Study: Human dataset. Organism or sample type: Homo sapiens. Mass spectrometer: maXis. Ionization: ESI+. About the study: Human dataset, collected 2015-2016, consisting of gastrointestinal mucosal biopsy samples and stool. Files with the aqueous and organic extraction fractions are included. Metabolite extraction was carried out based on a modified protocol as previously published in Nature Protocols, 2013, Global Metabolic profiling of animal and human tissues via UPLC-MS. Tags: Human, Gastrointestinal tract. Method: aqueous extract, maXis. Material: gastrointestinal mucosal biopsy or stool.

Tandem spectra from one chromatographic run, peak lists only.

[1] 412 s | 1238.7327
mz[1236.681]=23
mz[767.685]=23
mz[657.098]=27
mz[656.853]=23
mz[284.126]=60
mz[200.141]=34
mz[191.122]=24
mz[189.125]=24
mz[186.078]=22
mz[138.056]=31
mz[136.075]=38
mz[132.103]=28
mz[129.103]=100
mz[120.082]=64

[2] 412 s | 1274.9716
mz[713.395]=31
mz[656.854]=30
mz[632.083]=31
mz[347.173]=41
mz[284.128]=71
mz[240.098]=31
mz[226.159]=48
mz[201.128]=40
mz[191.116]=32
mz[189.124]=43
mz[136.077]=85
mz[129.102]=64
mz[120.082]=100
mz[110.071]=54

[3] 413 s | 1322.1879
mz[913.469]=26
mz[730.888]=27
mz[684.862]=24
mz[684.608]=27
mz[656.846]=26
mz[656.587]=26
mz[284.123]=67
mz[211.143]=29
mz[143.115]=38
mz[138.055]=25
mz[136.074]=100
mz[129.101]=55
mz[120.080]=80
mz[110.070]=31

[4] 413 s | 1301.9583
mz[913.143]=19
mz[874.778]=21
mz[713.385]=17
mz[284.126]=30
mz[245.087]=20
mz[189.120]=23
mz[186.079]=17
mz[169.098]=17
mz[168.063]=20
mz[138.057]=20
mz[136.075]=56
mz[129.101]=47
mz[120.079]=100
mz[110.071]=32

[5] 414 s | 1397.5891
mz[684.851]=34
mz[657.089]=34
mz[631.833]=44
mz[581.283]=36
mz[284.123]=63
mz[226.150]=31
mz[226.118]=26
mz[152.056]=36
mz[143.114]=27
mz[136.075]=38
mz[129.102]=99
mz[120.080]=100
mz[112.050]=31
mz[110.070]=27

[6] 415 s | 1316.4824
mz[913.476]=26
mz[731.646]=27
mz[731.135]=25
mz[397.205]=38
mz[284.121]=79
mz[226.119]=36
mz[211.141]=29
mz[204.081]=33
mz[189.122]=33
mz[152.055]=35
mz[143.117]=33
mz[136.075]=51
mz[129.101]=85
mz[120.080]=100

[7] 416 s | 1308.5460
mz[912.806]=39
mz[649.592]=47
mz[397.210]=46
mz[285.123]=43
mz[284.125]=100
mz[230.073]=39
mz[219.110]=57
mz[191.118]=39
mz[159.088]=39
mz[143.118]=49
mz[136.074]=50
mz[129.100]=62
mz[120.079]=74
mz[104.052]=45

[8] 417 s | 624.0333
mz[624.032]=2
mz[622.029]=100
mz[558.015]=4
mz[540.006]=11
mz[477.989]=4
mz[475.994]=3
mz[455.987]=3
mz[413.976]=2
mz[393.970]=3
mz[331.952]=2

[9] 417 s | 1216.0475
mz[525.274]=33
mz[284.124]=55
mz[229.115]=44
mz[226.116]=38
mz[214.120]=32
mz[213.087]=50
mz[191.115]=31
mz[189.121]=35
mz[185.165]=33
mz[138.053]=32
mz[136.075]=100
mz[129.102]=93
mz[120.079]=66
mz[110.071]=59

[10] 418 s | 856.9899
mz[808.922]=16
mz[288.121]=17
mz[286.120]=16
mz[228.132]=16
mz[226.152]=18
mz[213.085]=20
mz[186.122]=16
mz[159.089]=86
mz[136.074]=44
mz[132.079]=16
mz[130.064]=19
mz[129.101]=100
mz[120.079]=77
mz[110.070]=18

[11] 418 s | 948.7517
mz[894.480]=19
mz[286.120]=25
mz[284.123]=23
mz[258.107]=20
mz[213.085]=23
mz[201.120]=21
mz[197.125]=28
mz[186.123]=20
mz[171.112]=22
mz[159.089]=80
mz[136.074]=40
mz[129.101]=100
mz[120.079]=79
mz[110.070]=23

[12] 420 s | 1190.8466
mz[581.234]=21
mz[470.217]=44
mz[357.166]=26
mz[357.135]=64
mz[259.088]=22
mz[246.102]=37
mz[244.089]=100
mz[229.078]=23
mz[228.127]=24
mz[191.098]=21
mz[136.072]=30
mz[129.100]=21
mz[120.078]=81
mz[101.069]=22

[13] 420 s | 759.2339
mz[414.293]=19
mz[240.129]=28
mz[237.130]=21
mz[213.082]=19
mz[201.118]=19
mz[187.070]=15
mz[159.087]=68
mz[137.077]=16
mz[136.073]=40
mz[129.100]=100
mz[129.062]=17
mz[120.078]=56
mz[110.069]=53
mz[102.052]=16

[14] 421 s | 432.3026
mz[414.289]=87
mz[339.261]=76
mz[321.251]=68
mz[215.175]=45
mz[213.159]=40
mz[201.159]=100
mz[175.143]=48
mz[161.128]=33
mz[159.113]=36
mz[158.079]=45
mz[149.128]=43
mz[147.113]=49
mz[145.097]=30
mz[133.098]=50

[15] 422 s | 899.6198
mz[450.312]=4
mz[433.306]=7
mz[432.303]=26
mz[416.298]=3
mz[415.296]=23
mz[414.293]=100
mz[339.261]=7
mz[321.251]=3

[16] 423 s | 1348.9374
mz[901.634]=2
mz[900.626]=8
mz[899.627]=15
mz[452.323]=2
mz[451.321]=10
mz[450.317]=41
mz[434.314]=5
mz[433.309]=24
mz[432.306]=94
mz[416.303]=5
mz[415.299]=28
mz[414.296]=100
mz[339.264]=3
mz[120.078]=2

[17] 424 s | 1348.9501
mz[900.639]=7
mz[899.634]=10
mz[452.325]=3
mz[451.324]=10
mz[450.320]=37
mz[434.316]=6
mz[433.313]=24
mz[432.310]=69
mz[416.308]=5
mz[415.303]=29
mz[414.300]=100
mz[339.265]=3
mz[136.075]=3
mz[129.101]=5

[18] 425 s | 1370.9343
mz[937.586]=7
mz[921.620]=8
mz[730.894]=6
mz[656.330]=8
mz[473.306]=24
mz[472.302]=100
mz[432.313]=6
mz[414.299]=18
mz[204.085]=8
mz[152.058]=6
mz[138.054]=7
mz[136.073]=13
mz[129.101]=17
mz[120.081]=14

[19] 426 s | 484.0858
mz[387.006]=5
mz[277.031]=20
mz[276.040]=11
mz[275.037]=49
mz[240.066]=6
mz[209.959]=6
mz[196.988]=7
mz[160.972]=57
mz[159.978]=11
mz[159.031]=9
mz[158.974]=100
mz[141.016]=9
mz[133.109]=4
mz[129.068]=27

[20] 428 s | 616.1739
mz[616.175]=100
mz[614.180]=9
mz[558.166]=22
mz[558.018]=3
mz[557.224]=4
mz[557.162]=42
mz[555.164]=5
mz[498.151]=5
mz[384.330]=3
mz[383.332]=4
mz[366.215]=3
mz[229.191]=3
mz[224.118]=3
mz[104.051]=3

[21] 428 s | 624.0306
mz[624.033]=3
mz[622.029]=100
mz[558.015]=5
mz[540.005]=15
mz[477.989]=5
mz[475.993]=3
mz[455.986]=3
mz[415.971]=3
mz[413.975]=2
mz[393.969]=3
mz[331.952]=2

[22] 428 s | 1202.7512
mz[581.282]=46
mz[414.303]=46
mz[326.148]=38
mz[284.128]=43
mz[226.081]=41
mz[201.123]=51
mz[197.124]=39
mz[185.092]=39
mz[183.148]=55
mz[138.054]=37
mz[136.075]=41
mz[129.103]=100
mz[120.082]=79
mz[110.069]=64

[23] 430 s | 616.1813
mz[616.181]=100
mz[614.184]=7
mz[559.169]=3
mz[558.169]=10
mz[557.167]=38
mz[556.173]=1
mz[555.171]=3
mz[544.159]=1
mz[543.150]=1
mz[499.151]=2
mz[498.152]=3

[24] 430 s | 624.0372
mz[624.038]=3
mz[622.035]=100
mz[558.019]=4
mz[541.011]=2
mz[540.010]=13
mz[477.992]=6
mz[475.994]=4
mz[455.990]=3
mz[415.975]=2
mz[413.978]=2
mz[393.973]=3
mz[331.954]=3

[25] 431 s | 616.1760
mz[616.176]=100
mz[614.179]=6
mz[559.168]=3
mz[558.165]=18
mz[557.163]=43
mz[556.169]=1
mz[555.168]=3
mz[543.145]=1
mz[499.151]=1
mz[498.147]=4

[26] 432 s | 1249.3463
mz[1232.385]=22
mz[617.173]=68
mz[616.171]=100
mz[615.166]=44
mz[369.214]=22
mz[284.120]=28
mz[256.124]=21
mz[226.114]=40
mz[204.087]=52
mz[138.054]=22
mz[136.075]=54
mz[129.101]=54
mz[120.079]=28
mz[110.071]=32

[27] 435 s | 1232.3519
mz[1232.348]=38
mz[617.176]=30
mz[616.173]=100
mz[615.167]=100
mz[613.172]=12
mz[572.184]=10
mz[571.177]=19
mz[286.138]=8
mz[217.132]=9
mz[191.115]=9
mz[183.149]=10
mz[143.120]=8
mz[136.075]=14
mz[129.101]=16

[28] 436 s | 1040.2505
mz[794.407]=30
mz[616.177]=61
mz[428.211]=26
mz[326.170]=43
mz[318.181]=24
mz[315.128]=26
mz[244.088]=47
mz[242.149]=33
mz[183.149]=23
mz[171.111]=29
mz[159.090]=56
mz[136.075]=100
mz[129.102]=76
mz[120.080]=78

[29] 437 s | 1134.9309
mz[1091.610]=26
mz[907.499]=33
mz[794.408]=43
mz[631.342]=28
mz[617.181]=37
mz[616.174]=100
mz[517.301]=25
mz[326.173]=28
mz[315.124]=27
mz[223.019]=55
mz[204.134]=34
mz[136.075]=73
mz[129.101]=31
mz[120.080]=81

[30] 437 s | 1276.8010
mz[1233.351]=14
mz[1232.355]=22
mz[1231.346]=38
mz[795.400]=13
mz[617.177]=22
mz[616.174]=61
mz[615.168]=100
mz[571.179]=22
mz[326.169]=12
mz[315.124]=12
mz[204.135]=12
mz[136.075]=13
mz[129.102]=22
mz[120.081]=13

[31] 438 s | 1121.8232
mz[1020.573]=53
mz[907.488]=66
mz[794.405]=91
mz[631.340]=38
mz[454.228]=42
mz[326.170]=100
mz[315.128]=61
mz[314.116]=72
mz[244.093]=48
mz[204.133]=86
mz[183.148]=58
mz[136.075]=79
mz[129.102]=45
mz[120.080]=62

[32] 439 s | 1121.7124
mz[1020.574]=45
mz[907.487]=54
mz[794.403]=74
mz[525.267]=34
mz[454.230]=48
mz[326.170]=100
mz[315.129]=57
mz[314.116]=50
mz[244.092]=43
mz[204.133]=50
mz[183.148]=48
mz[136.075]=69
mz[129.101]=48
mz[120.081]=57

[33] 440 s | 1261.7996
mz[1091.611]=58
mz[1020.574]=56
mz[907.488]=85
mz[794.403]=97
mz[741.321]=77
mz[631.340]=51
mz[616.175]=71
mz[454.229]=52
mz[326.170]=100
mz[315.128]=50
mz[314.117]=67
mz[204.133]=100
mz[129.101]=52
mz[120.080]=51

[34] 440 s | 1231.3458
mz[1231.350]=35
mz[617.177]=15
mz[616.173]=63
mz[615.168]=100
mz[614.171]=6
mz[613.174]=10
mz[598.159]=5
mz[597.159]=4
mz[572.178]=8
mz[571.176]=34
mz[557.162]=5
mz[498.147]=8
mz[129.102]=7
mz[120.080]=7

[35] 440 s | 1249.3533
mz[1233.348]=20
mz[1232.350]=29
mz[1231.346]=30
mz[617.177]=35
mz[616.174]=100
mz[615.171]=80
mz[571.175]=12
mz[561.152]=9
mz[271.104]=12
mz[249.163]=12
mz[159.092]=9
mz[136.074]=17
mz[129.101]=12
mz[120.080]=19

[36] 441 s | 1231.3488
mz[1231.346]=28
mz[618.179]=4
mz[617.175]=22
mz[616.172]=66
mz[615.168]=100
mz[613.171]=6
mz[573.188]=5
mz[572.178]=11
mz[571.178]=18
mz[499.149]=5
mz[498.154]=7
mz[136.074]=7
mz[129.102]=9
mz[110.070]=5

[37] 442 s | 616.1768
mz[616.178]=100
mz[614.180]=6
mz[559.167]=2
mz[558.167]=16
mz[557.164]=39
mz[556.170]=1
mz[555.167]=3
mz[543.145]=1
mz[499.151]=1
mz[498.150]=3

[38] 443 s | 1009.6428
mz[907.485]=55
mz[794.404]=73
mz[631.338]=34
mz[454.229]=52
mz[326.170]=64
mz[315.127]=70
mz[314.115]=38
mz[284.195]=42
mz[244.092]=50
mz[204.134]=42
mz[183.149]=69
mz[136.075]=96
mz[129.101]=68
mz[120.080]=100

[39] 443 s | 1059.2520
mz[977.999]=36
mz[676.015]=52
mz[675.677]=37
mz[669.876]=36
mz[652.000]=47
mz[617.175]=55
mz[616.177]=100
mz[271.138]=40
mz[240.132]=35
mz[228.132]=35
mz[200.101]=70
mz[136.074]=43
mz[129.101]=80
mz[120.080]=42

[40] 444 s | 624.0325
mz[624.035]=3
mz[622.029]=100
mz[558.014]=3
mz[540.005]=13
mz[477.987]=4
mz[475.992]=3
mz[455.986]=2
mz[415.972]=2
mz[413.975]=2
mz[393.970]=3
mz[331.953]=2

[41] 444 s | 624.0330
mz[624.033]=2
mz[622.029]=100
mz[558.015]=4
mz[540.005]=12
mz[477.988]=5
mz[475.992]=4
mz[455.988]=3
mz[415.971]=2
mz[393.969]=3

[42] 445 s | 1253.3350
mz[1253.323]=21
mz[1232.350]=23
mz[1006.584]=15
mz[617.179]=52
mz[616.174]=100
mz[615.165]=43
mz[523.936]=16
mz[284.124]=16
mz[226.116]=20
mz[186.074]=16
mz[136.075]=35
mz[129.101]=63
mz[120.079]=27
mz[110.071]=20

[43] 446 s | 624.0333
mz[624.033]=3
mz[622.029]=100
mz[558.014]=5
mz[540.006]=13
mz[477.987]=6
mz[475.992]=4
mz[455.985]=3
mz[415.971]=3
mz[413.975]=2
mz[393.971]=4
mz[331.953]=2

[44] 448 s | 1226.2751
mz[656.592]=31
mz[617.180]=53
mz[616.171]=100
mz[615.167]=69
mz[613.167]=24
mz[570.184]=26
mz[331.163]=51
mz[228.132]=22
mz[216.097]=19
mz[204.090]=25
mz[136.074]=43
mz[129.101]=41
mz[120.080]=83
mz[104.054]=20

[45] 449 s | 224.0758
mz[189.924]=7
mz[177.960]=7
mz[177.052]=7
mz[161.002]=7
mz[151.032]=7
mz[150.027]=16
mz[149.047]=6
mz[149.023]=100
mz[142.931]=6
mz[125.071]=6
mz[121.028]=8
mz[116.970]=10
mz[93.067]=6
mz[82.111]=6

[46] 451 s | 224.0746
mz[181.063]=10
mz[178.061]=7
mz[158.918]=9
mz[150.026]=9
mz[149.022]=100
mz[142.065]=7
mz[141.972]=8
mz[141.934]=7
mz[132.963]=7
mz[121.081]=8
mz[121.030]=28
mz[118.038]=7
mz[101.949]=13
mz[90.973]=8

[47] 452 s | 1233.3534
mz[1231.341]=24
mz[617.176]=23
mz[616.172]=63
mz[615.166]=100
mz[571.181]=17
mz[341.206]=15
mz[284.126]=14
mz[226.159]=18
mz[217.081]=16
mz[204.087]=17
mz[171.110]=16
mz[136.074]=20
mz[129.101]=32
mz[120.079]=41

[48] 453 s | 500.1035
mz[464.287]=11
mz[348.024]=11
mz[279.026]=13
mz[277.033]=18
mz[276.041]=13
mz[275.034]=40
mz[261.150]=11
mz[188.038]=11
mz[162.972]=13
mz[160.973]=50
mz[158.976]=100
mz[143.104]=11
mz[141.018]=29
mz[93.071]=11

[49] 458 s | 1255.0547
mz[731.120]=31
mz[684.859]=51
mz[617.174]=30
mz[616.178]=69
mz[284.124]=31
mz[211.139]=35
mz[185.125]=29
mz[173.126]=40
mz[169.099]=31
mz[152.139]=31
mz[136.077]=38
mz[129.102]=50
mz[120.080]=100
mz[115.088]=35

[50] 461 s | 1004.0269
mz[616.180]=33
mz[242.148]=34
mz[215.137]=43
mz[201.122]=44
mz[186.082]=31
mz[185.163]=33
mz[183.112]=31
mz[173.125]=31
mz[171.112]=36
mz[159.092]=56
mz[136.075]=57
mz[130.063]=35
mz[129.100]=80
mz[120.080]=100

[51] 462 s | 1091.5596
mz[977.498]=33
mz[785.078]=28
mz[755.386]=27
mz[652.342]=38
mz[342.170]=28
mz[288.156]=35
mz[271.140]=34
mz[258.107]=53
mz[244.097]=29
mz[226.121]=28
mz[200.103]=100
mz[130.062]=31
mz[129.102]=61
mz[120.079]=43

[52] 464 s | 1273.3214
mz[652.336]=38
mz[616.169]=41
mz[429.201]=37
mz[426.231]=35
mz[366.138]=37
mz[340.161]=29
mz[271.135]=32
mz[204.085]=30
mz[200.103]=41
mz[168.065]=34
mz[138.053]=100
mz[136.075]=51
mz[129.101]=45
mz[120.079]=36

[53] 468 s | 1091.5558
mz[755.386]=51
mz[708.706]=46
mz[616.176]=40
mz[258.105]=40
mz[257.121]=39
mz[240.133]=69
mz[228.132]=39
mz[204.087]=100
mz[200.102]=84
mz[159.091]=46
mz[138.055]=48
mz[136.075]=57
mz[129.103]=61
mz[120.080]=90

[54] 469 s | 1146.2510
mz[669.305]=51
mz[598.273]=40
mz[515.233]=44
mz[386.193]=66
mz[358.197]=33
mz[273.107]=77
mz[255.096]=100
mz[243.131]=28
mz[204.087]=32
mz[138.054]=24
mz[136.075]=40
mz[129.101]=45
mz[126.053]=30
mz[120.079]=59

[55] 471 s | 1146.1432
mz[669.308]=48
mz[598.272]=44
mz[515.232]=44
mz[386.190]=89
mz[273.107]=77
mz[255.095]=100
mz[247.142]=59
mz[217.082]=42
mz[159.089]=41
mz[138.053]=49
mz[136.076]=54
mz[129.102]=43
mz[126.058]=43
mz[120.080]=88

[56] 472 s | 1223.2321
mz[440.213]=34
mz[398.200]=24
mz[366.141]=43
mz[288.153]=85
mz[169.132]=34
mz[169.098]=28
mz[159.092]=54
mz[143.116]=24
mz[141.103]=32
mz[138.056]=59
mz[137.078]=23
mz[136.074]=92
mz[129.101]=100
mz[120.081]=73

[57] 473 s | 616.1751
mz[616.175]=100
mz[614.183]=9
mz[560.176]=2
mz[559.162]=3
mz[558.168]=15
mz[557.242]=2
mz[557.162]=53
mz[556.167]=2
mz[555.168]=5
mz[543.147]=2
mz[540.005]=2
mz[498.152]=4
mz[277.103]=2
mz[234.122]=1

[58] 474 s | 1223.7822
mz[440.214]=57
mz[422.202]=34
mz[300.157]=37
mz[288.155]=100
mz[268.219]=36
mz[215.140]=34
mz[201.120]=42
mz[198.124]=56
mz[169.096]=100
mz[159.091]=55
mz[138.054]=46
mz[136.075]=85
mz[129.100]=95
mz[120.081]=61

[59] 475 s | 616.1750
mz[616.175]=100
mz[614.183]=8
mz[601.142]=2
mz[559.169]=4
mz[558.165]=19
mz[557.161]=42
mz[556.168]=2
mz[555.167]=3
mz[542.121]=2
mz[509.984]=2
mz[498.148]=4
mz[490.216]=2
mz[199.071]=2
mz[129.098]=3

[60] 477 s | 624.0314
mz[624.033]=2
mz[622.029]=100
mz[558.015]=4
mz[540.005]=13
mz[477.988]=6
mz[475.992]=3
mz[455.986]=3
mz[415.973]=2
mz[413.976]=2
mz[393.970]=3
